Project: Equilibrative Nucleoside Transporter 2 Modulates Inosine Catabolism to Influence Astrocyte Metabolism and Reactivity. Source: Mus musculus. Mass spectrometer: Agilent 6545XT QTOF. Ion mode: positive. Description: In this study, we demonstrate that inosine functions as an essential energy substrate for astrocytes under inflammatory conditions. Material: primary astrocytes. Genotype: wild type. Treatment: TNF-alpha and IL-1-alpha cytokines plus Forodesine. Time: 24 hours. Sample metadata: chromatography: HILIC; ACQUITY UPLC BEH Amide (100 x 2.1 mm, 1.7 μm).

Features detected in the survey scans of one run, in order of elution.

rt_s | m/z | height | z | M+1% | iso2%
88 | 336.974 | 5.1e2 | - | - | -
88 | 203.089 | 4.8e2 | - | - | -
88 | 88.076 | 4.3e2 | - | - | -
88 | 413.265 | 3.7e2 | - | - | -
88 | 190.994 | 3.7e2 | - | - | -
88 | 151.114 | 3.7e2 | - | - | -
89 | 283.950 | 1.3e3 | - | - | -
89 | 104.071 | 1.2e3 | - | - | -
89 | 155.070 | 5.7e2 | - | - | -
89 | 111.044 | 5.0e2 | - | - | -
89 | 222.113 | 4.9e2 | - | - | -
89 | 73.085 | 2.9e2 | - | - | -
89 | 134.081 | 5.1e2 | - | - | -
90 | 383.990 | 5.5e2 | - | - | -
90 | 199.191 | 3.7e2 | - | - | -
90 | 241.031 | 4.2e2 | - | - | -
90 | 202.105 | 2.8e2 | - | - | -
91 | 263.013 | 5.1e2 | - | - | -
91 | 300.968 | 8.7e2 | - | - | -
91 | 421.328 | 6.0e2 | - | - | -
91 | 306.977 | 4.0e2 | - | - | -
91 | 215.979 | 3.6e2 | - | - | -
91 | 265.031 | 2.6e2 | - | - | -
92 | 447.344 | 4.7e2 | - | - | -
92 | 112.076 | 4.2e2 | - | - | -
92 | 165.999 | 3.0e2 | - | - | -
93 | 181.123 | 3.9e2 | - | - | -
94 | 213.032 | 9.7e2 | - | - | -
94 | 117.023 | 3.6e2 | - | - | -
94 | 129.023 | 6.6e2 | - | - | -
94 | 112.095 | 4.1e2 | - | - | -
94 | 211.133 | 2.8e2 | - | - | -
95 | 413.264 | 3.3e2 | - | - | -
96 | 99.055 | 4.7e2 | - | - | -
96 | 102.091 | 3.3e2 | - | - | -
96 | 144.085 | 1.4e3 | - | - | -
97 | 168.065 | 9.1e2 | - | - | -
97 | 180.102 | 3.9e2 | - | - | -
98 | 160.901 | 8.4e2 | - | - | -
98 | 198.149 | 5.8e2 | - | - | -
98 | 199.192 | 4.1e2 | - | - | -
98 | 73.084 | 3.8e2 | - | - | -
98 | 70.066 | 3.0e2 | - | - | -
99 | 98.060 | 4.3e2 | - | - | -
99 | 82.040 | 4.1e2 | - | - | -
99 | 127.059 | 3.3e2 | - | - | -
99 | 135.081 | 2.5e2 | - | - | -
99 | 80.050 | 1.3e3 | - | - | -
99 | 195.138 | 5.6e2 | - | - | -
99 | 141.091 | 3.4e2 | - | - | -
99 | 122.060 | 3.2e2 | - | - | -
100 | 127.086 | 4.2e2 | - | - | -
100 | 110.059 | 4.9e2 | - | - | -
100 | 94.065 | 4.7e2 | - | - | -
100 | 55.054 | 3.9e2 | - | - | -
100 | 526.338 | 3.1e2 | - | - | -
100 | 239.127 | 2.8e2 | - | - | -
101 | 560.415 | 4.1e2 | - | - | -
102 | 250.891 | 4.8e2 | - | - | -
102 | 85.910 | 4.8e2 | - | - | -
102 | 181.124 | 3.9e2 | - | - | -
102 | 200.037 | 1.1e3 | - | - | -
102 | 184.180 | 3.9e2 | - | - | -
102 | 169.133 | 3.7e2 | - | - | -
103 | 260.185 | 1.1e3 | - | - | -
103 | 123.117 | 3.4e2 | - | - | -
103 | 148.097 | 3.3e2 | - | - | -
103 | 113.115 | 2.8e2 | - | - | -
103 | 185.118 | 2.8e2 | - | - | -
103 | 107.070 | 3.4e2 | - | - | -
104 | 124.076 | 8.1e2 | - | - | -
104 | 137.106 | 3.9e2 | - | - | -
105 | 235.020 | 7.1e2 | - | - | -
105 | 103.955 | 1.3e3 | - | - | -
105 | 170.119 | 3.4e2 | - | - | -
106 | 196.082 | 7.4e2 | - | - | -
106 | 88.076 | 3.3e2 | - | - | -
106 | 100.077 | 5.1e2 | - | - | -
106 | 226.180 | 2.7e2 | - | - | -
107 | 132.102 | 3.9e2 | - | - | -
107 | 251.982 | 5.0e2 | - | - | -
107 | 82.998 | 4.1e2 | - | - | -
107 | 234.917 | 3.7e2 | - | - | -
107 | 265.003 | 2.9e2 | - | - | -
108 | 317.200 | 4.5e2 | - | - | -
108 | 108.081 | 4.1e2 | - | - | -
108 | 95.060 | 3.8e2 | - | - | -
108 | 89.059 | 3.4e2 | - | - | -
108 | 96.045 | 2.9e2 | - | - | -
108 | 344.018 | 2.7e2 | - | - | -
108 | 105.954 | 5.4e2 | - | - | -
108 | 193.122 | 2.7e2 | - | - | -
108 | 154.086 | 2.7e2 | - | - | -
109 | 182.031 | 6.3e2 | - | - | -
109 | 506.064 | 4.8e2 | - | - | -
109 | 223.977 | 7.7e2 | - | - | -
109 | 157.169 | 5.5e2 | - | - | -
110 | 199.192 | 3.1e2 | - | - | -
110 | 226.082 | 1.2e3 | - | - | -
110 | 136.048 | 8.5e2 | - | - | -
